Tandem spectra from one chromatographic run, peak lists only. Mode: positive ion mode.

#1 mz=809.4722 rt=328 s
255.082 (52), 309.127 (138), 310.124 (51), 321.125 (161), 323.127 (45), 355.115 (375), 356.118 (101), 357.112 (187), 358.117 (57), 436.173 (999), 437.176 (201), 438.171 (317), 439.174 (150)

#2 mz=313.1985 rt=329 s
132.044 (545), 147.117 (579), 151.117 (431), 179.040 (477), 190.129 (443), 191.091 (533), 217.840 (409), 221.116 (397), 234.082 (454), 235.091 (545), 237.057 (454), 239.191 (613), 240.992 (579), 250.939 (431), 270.112 (477), 288.117 (397), 288.938 (522), 311.184 (999)

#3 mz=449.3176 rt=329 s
95.070 (965), 133.112 (796), 150.101 (864), 156.092 (593), 161.097 (830), 173.130 (762), 178.066 (864), 199.096 (999), 200.838 (762), 215.085 (593), 222.102 (864), 231.129 (660), 255.184 (593), 276.127 (812), 278.142 (643), 279.148 (627), 291.023 (779), 311.120 (610), 312.206 (627), 315.856 (745), 331.846 (762), 335.215 (643), 347.210 (728), 348.234 (728), 365.245 (830), 381.876 (711), 388.892 (576), 420.172 (745), 430.692 (711), 432.300 (593), 434.811 (711), 445.991 (593), 447.239 (627), 447.286 (779)

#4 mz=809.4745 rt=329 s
226.949 (41), 255.075 (52), 281.092 (41), 309.121 (63), 310.129 (45), 311.126 (87), 321.128 (179), 322.125 (70), 323.128 (66), 355.114 (385), 356.117 (86), 357.113 (279), 436.173 (999), 437.176 (201), 438.169 (324), 439.172 (95)

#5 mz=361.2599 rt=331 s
51.006 (432), 95.049 (310), 119.083 (358), 128.061 (378), 141.054 (324), 143.101 (385), 159.115 (297), 163.082 (337), 163.973 (385), 174.099 (324), 180.084 (304), 205.130 (317), 207.122 (344), 219.169 (337), 223.831 (378), 236.906 (317), 239.893 (297), 261.151 (567), 263.122 (297), 267.137 (378), 277.130 (304), 278.194 (331), 281.083 (337), 281.210 (337), 285.185 (337), 290.971 (317), 291.117 (297), 291.192 (331), 299.151 (351), 311.204 (364), 313.173 (344), 315.189 (540), 321.182 (317), 335.947 (344), 358.309 (439), 359.220 (999)

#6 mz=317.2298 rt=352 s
95.086 (343), 104.106 (288), 108.995 (276), 113.055 (343), 149.101 (270), 155.069 (294), 175.076 (300), 175.165 (263), 183.086 (306), 185.130 (319), 188.899 (288), 196.887 (374), 198.112 (300), 198.995 (288), 210.109 (270), 215.147 (312), 215.187 (263), 225.102 (257), 226.169 (245), 237.137 (282), 243.101 (306), 248.050 (355), 250.895 (386), 252.189 (282), 254.120 (276), 261.185 (245), 287.201 (447), 288.959 (343), 292.941 (349), 295.159 (263), 297.121 (368), 297.193 (263), 299.173 (300), 315.155 (459), 315.186 (527), 315.224 (999)

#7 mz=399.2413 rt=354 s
79.979 (294), 109.057 (275), 122.925 (280), 129.056 (224), 130.060 (201), 164.073 (224), 170.108 (215), 179.066 (215), 186.092 (219), 205.082 (215), 208.140 (205), 209.054 (219), 217.121 (234), 228.026 (205), 231.140 (238), 250.141 (243), 251.124 (247), 253.014 (238), 262.920 (238), 273.113 (317), 273.141 (346), 290.914 (210), 305.174 (215), 310.159 (205), 327.131 (234), 347.910 (224), 353.172 (303), 355.140 (341), 359.226 (313), 359.728 (205), 362.201 (215), 373.660 (210), 374.907 (247), 383.261 (215), 397.224 (299), 399.245 (999)

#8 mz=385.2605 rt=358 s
105.070 (320), 109.074 (333), 142.087 (295), 149.135 (277), 151.113 (270), 153.125 (320), 175.949 (289), 189.127 (396), 191.108 (346), 192.149 (346), 195.107 (283), 213.114 (346), 222.112 (327), 230.101 (333), 249.164 (289), 270.980 (320), 271.154 (528), 273.192 (314), 274.105 (327), 281.188 (270), 286.893 (264), 289.095 (295), 291.115 (277), 308.117 (258), 317.213 (415), 323.203 (283), 332.880 (258), 338.206 (295), 343.121 (289), 351.170 (302), 360.235 (302), 377.077 (314), 383.099 (295), 383.175 (566), 383.219 (999), 383.271 (867)

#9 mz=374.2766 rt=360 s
113.059 (563), 123.117 (528), 129.068 (551), 135.078 (528), 137.088 (586), 160.988 (551), 181.930 (517), 203.143 (528), 205.131 (586), 209.077 (528), 223.147 (689), 227.998 (574), 239.102 (517), 246.900 (574), 249.861 (609), 265.176 (528), 272.219 (505), 274.117 (540), 277.067 (586), 278.055 (678), 284.151 (563), 288.924 (574), 292.916 (505), 297.191 (609), 298.171 (770), 306.117 (551), 313.188 (540), 314.932 (517), 322.086 (551), 331.247 (517), 338.685 (574), 354.118 (517), 362.132 (574), 371.161 (551), 371.236 (666), 372.166 (999)

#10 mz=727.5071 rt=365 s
155.975 (534), 159.040 (739), 170.859 (534), 193.108 (520), 210.144 (671), 219.094 (561), 226.940 (534), 243.020 (561), 256.161 (575), 263.130 (999), 310.188 (575), 335.118 (630), 335.194 (766), 341.137 (711), 345.348 (575), 347.188 (588), 369.243 (534), 371.157 (725), 374.254 (575), 386.241 (534), 388.219 (630), 401.234 (520), 417.216 (575), 417.257 (616), 465.239 (671), 466.158 (561), 472.244 (575), 483.031 (657), 567.089 (561), 579.334 (794), 613.104 (547), 622.274 (780), 629.383 (561), 641.755 (588), 684.948 (725), 711.318 (602)

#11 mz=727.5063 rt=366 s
107.101 (799), 123.076 (657), 127.041 (599), 147.078 (699), 163.035 (885), 221.075 (699), 226.948 (699), 232.132 (628), 271.049 (571), 296.854 (599), 301.140 (914), 312.200 (614), 343.143 (999), 344.165 (956), 347.160 (599), 360.239 (571), 401.223 (557), 406.193 (557), 413.222 (557), 441.223 (771), 450.290 (599), 473.911 (585), 480.860 (799), 502.726 (685), 510.237 (585), 532.810 (685), 542.283 (642), 548.249 (571), 628.749 (614), 659.379 (571), 669.006 (671), 675.078 (599), 677.454 (585), 683.257 (571), 690.021 (685), 695.363 (628)

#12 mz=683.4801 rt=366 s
135.060 (569), 152.899 (462), 179.141 (440), 181.075 (408), 242.162 (429), 250.171 (397), 254.908 (419), 271.157 (408), 273.134 (462), 279.142 (494), 291.234 (419), 300.911 (505), 301.143 (999), 302.148 (408), 305.864 (440), 310.181 (429), 314.956 (473), 315.065 (526), 336.178 (440), 362.183 (612), 371.238 (462), 374.204 (397), 382.994 (602), 391.256 (451), 401.215 (408), 403.252 (569), 407.265 (773), 409.235 (440), 420.206 (419), 428.248 (429), 486.870 (429), 580.758 (429), 641.257 (419), 645.183 (419), 654.645 (666), 681.369 (730)

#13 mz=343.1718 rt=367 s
101.963 (133), 107.084 (113), 113.057 (113), 119.008 (162), 122.992 (133), 149.135 (129), 151.042 (126), 159.118 (204), 169.077 (171), 171.104 (146), 175.144 (123), 187.012 (139), 191.097 (152), 229.118 (184), 232.019 (129), 233.157 (116), 242.121 (136), 245.889 (116), 249.133 (113), 262.910 (139), 263.194 (162), 264.299 (139), 266.176 (123), 286.064 (113), 301.140 (999), 302.140 (372), 303.141 (181), 311.198 (149), 313.227 (175), 314.175 (155), 323.141 (113), 341.111 (152), 341.219 (129)

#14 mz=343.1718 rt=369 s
99.990 (132), 112.992 (142), 137.061 (108), 150.097 (103), 150.817 (103), 151.076 (120), 177.099 (122), 178.128 (122), 185.001 (118), 190.070 (108), 203.110 (122), 220.002 (115), 237.079 (118), 245.122 (113), 252.885 (142), 258.268 (120), 262.127 (127), 277.207 (127), 280.347 (118), 283.133 (115), 283.197 (108), 287.082 (120), 289.681 (122), 292.145 (113), 299.094 (122), 300.152 (122), 301.141 (999), 302.145 (403), 303.144 (187), 313.161 (142), 323.142 (430), 324.141 (108), 328.202 (125), 341.149 (279), 341.176 (156), 341.211 (252)

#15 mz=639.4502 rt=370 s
147.082 (551), 173.102 (476), 183.146 (486), 205.123 (513), 226.949 (999), 237.073 (495), 243.052 (495), 253.164 (476), 263.120 (616), 289.161 (542), 299.201 (458), 301.138 (850), 302.146 (709), 302.893 (458), 317.119 (467), 335.124 (784), 359.168 (551), 359.212 (607), 360.246 (588), 361.176 (439), 361.204 (728), 361.238 (737), 362.236 (672), 363.206 (709), 364.205 (476), 365.737 (551), 430.996 (448), 469.232 (448), 495.919 (523), 512.871 (458), 514.770 (542), 546.769 (467), 556.135 (467), 569.292 (570), 604.830 (495), 637.315 (607)

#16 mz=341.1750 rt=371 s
98.958 (71), 139.016 (66), 156.136 (76), 158.103 (64), 169.093 (69), 175.079 (66), 195.096 (71), 219.136 (63), 222.133 (91), 223.098 (81), 233.149 (58), 235.174 (79), 251.135 (66), 263.159 (63), 266.047 (71), 284.076 (104), 292.898 (59), 299.153 (64), 301.140 (999), 302.146 (256), 307.138 (41), 319.152 (64), 323.139 (182), 323.665 (81), 324.143 (68), 325.218 (66), 339.189 (266)

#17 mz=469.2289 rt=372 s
112.932 (263), 119.086 (286), 131.086 (298), 137.051 (269), 151.965 (333), 158.198 (316), 159.083 (269), 165.049 (327), 193.994 (269), 199.983 (479), 202.131 (280), 211.968 (263), 212.017 (269), 213.085 (269), 221.116 (275), 224.018 (462), 225.013 (514), 226.016 (596), 228.020 (368), 230.086 (263), 242.027 (772), 244.026 (526), 266.060 (958), 268.058 (608), 284.073 (999), 284.162 (269), 286.081 (502), 301.142 (263), 302.155 (321), 308.137 (333), 313.217 (327), 316.288 (275), 336.123 (351), 397.766 (292), 451.248 (263), 467.541 (561)

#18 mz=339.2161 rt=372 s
121.059 (58), 159.100 (79), 161.130 (51), 183.081 (76), 214.042 (73), 217.056 (77), 225.162 (54), 229.013 (54), 235.070 (73), 237.097 (76), 237.143 (63), 251.071 (61), 251.100 (79), 253.071 (79), 253.094 (76), 260.078 (80), 261.051 (66), 267.913 (66), 279.102 (54), 292.890 (57), 293.255 (55), 297.180 (58), 299.161 (55), 301.142 (999), 302.142 (103), 307.136 (80), 308.134 (57), 311.093 (76), 321.166 (52), 323.149 (58), 324.143 (74), 337.149 (76)

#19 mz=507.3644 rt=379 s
121.072 (880), 124.118 (931), 153.064 (762), 155.074 (627), 171.060 (660), 174.147 (660), 200.106 (999), 227.125 (677), 232.095 (593), 254.949 (779), 260.104 (677), 265.109 (847), 277.197 (813), 289.169 (609), 299.115 (745), 315.079 (779), 317.167 (813), 320.161 (762), 333.134 (609), 361.210 (695), 371.103 (677), 382.990 (779), 399.001 (915), 399.184 (779), 405.174 (643), 406.237 (627), 435.211 (627), 440.863 (609), 441.168 (660), 462.260 (711), 469.325 (643), 472.811 (728), 478.231 (745), 505.274 (965), 505.307 (864), 505.680 (813)

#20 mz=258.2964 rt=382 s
105.942 (303), 120.993 (303), 121.102 (703), 123.116 (379), 137.093 (317), 138.025 (358), 140.012 (331), 143.083 (303), 151.107 (303), 153.039 (351), 157.100 (524), 178.997 (441), 179.112 (310), 180.096 (386), 181.069 (400), 183.083 (317), 189.128 (379), 197.980 (682), 199.149 (310), 203.175 (317), 203.961 (310), 207.102 (372), 214.998 (365), 215.180 (999), 224.082 (324), 225.105 (338), 225.840 (407), 227.185 (365), 243.210 (310), 247.129 (414), 248.125 (386), 254.108 (358), 255.178 (338), 256.145 (351), 256.266 (393), 256.297 (889)

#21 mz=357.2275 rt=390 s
92.994 (51), 107.080 (51), 129.057 (69), 140.052 (52), 148.084 (52), 153.093 (69), 158.969 (64), 165.122 (50), 173.095 (58), 176.009 (50), 196.116 (69), 197.118 (62), 199.110 (68), 203.094 (51), 217.808 (56), 220.931 (62), 249.081 (55), 255.142 (48), 260.148 (52), 263.132 (54), 277.027 (45), 279.191 (999), 279.956 (59), 280.195 (302), 281.938 (58), 288.120 (54), 288.911 (49), 296.068 (69), 297.035 (46), 312.132 (48), 313.172 (55), 319.235 (46), 320.207 (46), 355.129 (75), 355.229 (99), 355.264 (54)

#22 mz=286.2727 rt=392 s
75.008 (342), 95.053 (314), 119.072 (321), 151.112 (321), 163.116 (321), 171.036 (342), 173.153 (356), 174.102 (300), 197.146 (377), 207.114 (370), 209.115 (342), 212.118 (412), 220.078 (300), 220.931 (510), 224.136 (328), 229.006 (363), 235.084 (426), 243.138 (356), 246.076 (377), 260.081 (377), 265.131 (349), 266.075 (300), 268.254 (307), 269.968 (335), 270.128 (300), 271.042 (307), 271.196 (293), 272.052 (314), 275.919 (391), 280.180 (433), 284.300 (999), 284.332 (377)

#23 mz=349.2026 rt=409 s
105.067 (357), 134.972 (402), 141.088 (375), 163.121 (473), 173.964 (473), 187.031 (384), 191.138 (384), 207.097 (428), 209.161 (446), 215.103 (357), 217.089 (420), 218.129 (455), 219.106 (393), 220.150 (384), 235.137 (375), 247.170 (384), 261.141 (687), 270.319 (999), 274.183 (393), 275.137 (384), 277.180 (437), 277.224 (464), 280.187 (428), 296.165 (393), 298.103 (420), 301.172 (562), 302.186 (393), 310.163 (491), 311.103 (473), 315.185 (402), 315.227 (411), 330.210 (464), 337.211 (375), 347.188 (500), 347.218 (678), 347.246 (660)

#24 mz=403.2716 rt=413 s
131.969 (648), 142.049 (756), 153.865 (635), 159.078 (689), 163.073 (932), 164.079 (648), 165.084 (756), 168.046 (594), 171.071 (797), 178.081 (716), 204.081 (999), 207.125 (675), 235.851 (621), 239.035 (919), 245.175 (770), 251.128 (608), 264.028 (892), 281.014 (635), 287.169 (797), 293.074 (675), 296.117 (729), 302.745 (608), 313.135 (729), 323.212 (594), 325.160 (959), 327.161 (594), 333.156 (621), 338.083 (892), 351.193 (729), 355.247 (635), 356.082 (905), 360.254 (851), 363.179 (621), 365.135 (662), 371.253 (972), 401.234 (919)

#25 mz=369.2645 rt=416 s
95.051 (552), 111.955 (479), 133.098 (531), 145.099 (541), 151.115 (604), 161.097 (489), 167.064 (593), 173.127 (635), 177.165 (562), 179.109 (562), 183.121 (624), 202.061 (541), 205.084 (895), 213.160 (593), 218.128 (583), 227.179 (593), 228.760 (531), 245.116 (999), 256.916 (489), 259.135 (822), 259.234 (583), 270.318 (739), 273.258 (500), 276.028 (645), 290.120 (520), 291.186 (686), 293.213 (510), 304.001 (541), 309.935 (614), 314.175 (572), 337.185 (510), 338.223 (562), 341.136 (572), 359.128 (489), 367.163 (520), 367.267 (999)

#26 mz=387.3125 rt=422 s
98.906 (263), 99.058 (171), 109.106 (164), 119.088 (206), 127.111 (217), 140.038 (167), 179.136 (164), 181.128 (178), 188.110 (167), 197.021 (181), 221.116 (167), 226.119 (171), 234.098 (530), 237.005 (199), 251.131 (220), 257.127 (164), 271.210 (167), 277.214 (189), 279.908 (185), 300.165 (192), 305.130 (181), 309.208 (359), 317.323 (217), 321.242 (306), 340.703 (167), 341.124 (598), 352.152 (171), 359.128 (743), 361.138 (235), 361.165 (203), 365.078 (164), 367.161 (181), 369.280 (217), 385.174 (306), 385.230 (999), 385.293 (444)

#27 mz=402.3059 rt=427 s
91.057 (353), 98.975 (441), 111.081 (353), 157.104 (353), 161.059 (343), 178.083 (402), 178.102 (402), 207.100 (392), 209.133 (362), 217.119 (450), 226.101 (509), 233.097 (343), 234.092 (999), 235.092 (353), 239.091 (500), 253.031 (450), 302.792 (529), 305.164 (284), 309.072 (362), 327.165 (578), 339.123 (343), 341.222 (402), 343.232 (735), 357.318 (353), 360.217 (402), 367.250 (421), 375.156 (558), 378.261 (431), 400.092 (480), 400.203 (353)

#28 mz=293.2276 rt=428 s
115.051 (487), 129.094 (587), 133.102 (675), 156.949 (500), 156.982 (524), 158.118 (624), 158.970 (512), 173.131 (612), 177.065 (524), 177.094 (549), 185.099 (587), 225.094 (500), 226.948 (999), 236.146 (649), 251.158 (462), 260.869 (662), 277.142 (749), 291.198 (487)

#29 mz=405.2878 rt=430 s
95.051 (777), 147.089 (721), 157.012 (666), 163.079 (680), 163.130 (860), 165.129 (527), 175.076 (569), 191.075 (500), 207.112 (680), 214.917 (541), 215.113 (721), 218.085 (500), 229.122 (541), 234.091 (999), 235.099 (541), 239.140 (541), 248.145 (541), 258.134 (680), 259.146 (527), 277.112 (583), 278.907 (555), 281.759 (624), 284.270 (763), 290.156 (583), 294.207 (500), 304.169 (805), 305.175 (666), 305.216 (610), 307.151 (527), 355.192 (805), 364.266 (638), 377.270 (624), 390.237 (597), 399.229 (569), 403.111 (610), 403.249 (819)

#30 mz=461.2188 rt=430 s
146.857 (102), 157.096 (74), 158.101 (80), 175.137 (76), 177.089 (86), 199.010 (90), 201.085 (72), 211.153 (78), 213.071 (82), 219.130 (82), 241.138 (86), 258.122 (98), 275.897 (72), 278.100 (74), 285.187 (82), 285.221 (88), 329.134 (74), 333.212 (84), 356.115 (999), 357.121 (314), 358.121 (74), 359.127 (68), 371.174 (70), 383.218 (80), 384.219 (78), 392.888 (98), 393.078 (72), 416.287 (76), 419.289 (70), 440.171 (74), 459.299 (66)

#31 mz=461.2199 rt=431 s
226.951 (41), 243.132 (40), 324.143 (55), 356.117 (999), 357.117 (223), 358.121 (172), 459.272 (77)

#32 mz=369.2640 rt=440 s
105.068 (42), 119.082 (44), 133.086 (42), 148.001 (43), 163.077 (66), 171.115 (47), 205.081 (47), 205.161 (80), 207.184 (47), 213.170 (50), 215.116 (47), 223.143 (52), 230.163 (51), 237.156 (51), 248.167 (48), 255.181 (45), 257.151 (70), 259.153 (45), 277.155 (47), 279.177 (43), 279.866 (54), 289.164 (47), 291.228 (43), 293.208 (125), 294.208 (79), 301.893 (42), 305.775 (43), 325.206 (48), 327.224 (44), 328.236 (45), 329.759 (48), 333.983 (42), 342.828 (42), 351.814 (63), 366.218 (44), 367.223 (999)

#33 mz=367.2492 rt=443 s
88.880 (471), 133.064 (431), 144.111 (439), 152.119 (359), 153.093 (464), 153.128 (351), 155.079 (431), 158.962 (344), 173.133 (384), 179.112 (376), 195.115 (407), 198.056 (351), 221.113 (439), 233.787 (368), 251.198 (439), 252.135 (407), 257.092 (384), 261.193 (400), 269.181 (439), 273.226 (376), 273.739 (351), 276.942 (351), 286.303 (415), 308.151 (400), 325.212 (999), 328.072 (351), 328.238 (431), 329.678 (415), 335.230 (456), 337.245 (351), 339.166 (392), 341.317 (344), 341.975 (519), 350.273 (359), 351.734 (400), 365.161 (655)

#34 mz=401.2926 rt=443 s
120.085 (96), 122.066 (128), 131.002 (108), 139.112 (110), 155.082 (106), 158.802 (93), 160.819 (120), 170.098 (101), 170.924 (123), 176.065 (103), 186.136 (128), 192.149 (118), 195.135 (106), 200.162 (98), 223.886 (108), 234.091 (999), 234.795 (120), 235.094 (221), 237.091 (101), 240.153 (96), 241.119 (120), 274.045 (106), 279.106 (115), 299.252 (120), 301.111 (108), 308.900 (96), 311.205 (96), 312.161 (98), 337.248 (98), 355.150 (96), 358.149 (101), 371.259 (130), 372.370 (110), 389.266 (118), 399.211 (106), 399.295 (187)

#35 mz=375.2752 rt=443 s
119.085 (790), 123.852 (552), 129.068 (447), 143.078 (686), 149.099 (611), 161.089 (731), 165.090 (641), 171.114 (999), 172.116 (537), 191.111 (656), 195.125 (716), 206.136 (582), 230.860 (611), 243.110 (582), 258.153 (716), 273.209 (656), 278.149 (537), 293.152 (537), 295.197 (656), 296.148 (716), 305.213 (537), 307.226 (537), 316.926 (671), 330.156 (760), 332.249 (552), 342.230 (611), 343.234 (582), 355.386 (582), 357.280 (626), 373.234 (790)

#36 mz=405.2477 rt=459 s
46.043 (46), 105.068 (263), 106.071 (61), 133.947 (55), 145.094 (42), 204.066 (43), 221.129 (57), 227.965 (40), 249.126 (120), 255.142 (40), 325.210 (173), 326.216 (65), 327.171 (999), 327.226 (61), 328.174 (242), 329.181 (48), 365.190 (100), 369.240 (103), 384.201 (40), 403.248 (52), 403.268 (46)

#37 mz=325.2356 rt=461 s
101.059 (543), 119.087 (517), 121.057 (368), 131.084 (552), 139.111 (403), 149.150 (429), 156.136 (508), 157.105 (394), 159.118 (543), 160.124 (456), 161.095 (394), 161.128 (385), 162.097 (377), 165.128 (368), 175.102 (377), 181.086 (447), 181.123 (394), 187.114 (728), 201.124 (385), 214.170 (368), 215.177 (999), 216.167 (456), 218.156 (412), 245.996 (473), 251.302 (473), 261.126 (447), 273.328 (377), 277.009 (456), 282.193 (377), 283.018 (421), 303.180 (377), 306.240 (385), 307.234 (385), 309.224 (465), 323.250 (377), 323.310 (385)

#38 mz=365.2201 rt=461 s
95.086 (78), 121.095 (86), 125.992 (76), 145.103 (90), 149.092 (94), 151.110 (92), 153.126 (78), 157.059 (84), 176.975 (70), 178.094 (78), 184.071 (100), 197.091 (74), 242.754 (76), 243.160 (84), 251.050 (82), 269.077 (78), 286.314 (72), 288.906 (82), 291.170 (78), 293.197 (72), 302.200 (72), 303.263 (96), 307.230 (72), 319.212 (82), 322.059 (80), 325.211 (999), 326.213 (244), 327.228 (217), 329.213 (84), 338.254 (98), 343.226 (278), 343.257 (104), 344.226 (139), 356.205 (86), 363.108 (74), 363.256 (92)

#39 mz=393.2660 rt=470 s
113.973 (300), 124.991 (335), 131.083 (300), 135.054 (442), 149.101 (300), 151.152 (471), 165.121 (335), 172.116 (314), 183.122 (378), 188.085 (999), 189.081 (542), 191.089 (364), 211.146 (343), 216.943 (307), 235.122 (307), 245.150 (307), 249.146 (321), 269.162 (307), 270.191 (321), 281.181 (307), 315.207 (350), 322.674 (399), 324.184 (414), 332.990 (307), 333.135 (314), 335.194 (364), 339.155 (343), 346.885 (328), 350.895 (371), 354.315 (350), 355.124 (335), 357.168 (321), 364.129 (314), 390.264 (670), 391.218 (449), 391.263 (350)

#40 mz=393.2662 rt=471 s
119.081 (357), 135.057 (737), 144.099 (349), 155.104 (563), 169.036 (325), 177.160 (325), 187.142 (349), 188.084 (801), 188.990 (333), 189.090 (452), 195.124 (365), 209.069 (349), 212.107 (349), 235.165 (325), 260.117 (372), 281.234 (452), 286.158 (341), 302.238 (349), 303.918 (436), 311.174 (547), 313.181 (452), 314.190 (753), 314.867 (388), 315.175 (404), 319.350 (388), 322.895 (349), 341.189 (325), 347.956 (325), 351.238 (404), 355.184 (357), 360.681 (341), 369.113 (349), 377.251 (452), 380.125 (341), 389.773 (325), 391.222 (999)

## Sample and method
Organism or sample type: Cyanobacteria
Instrument: maXis
Preparation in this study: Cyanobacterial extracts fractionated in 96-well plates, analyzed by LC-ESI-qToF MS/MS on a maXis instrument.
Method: LC-ESI-qToF MS/MS, maXis
Data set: Cyanobacteria
MassIVE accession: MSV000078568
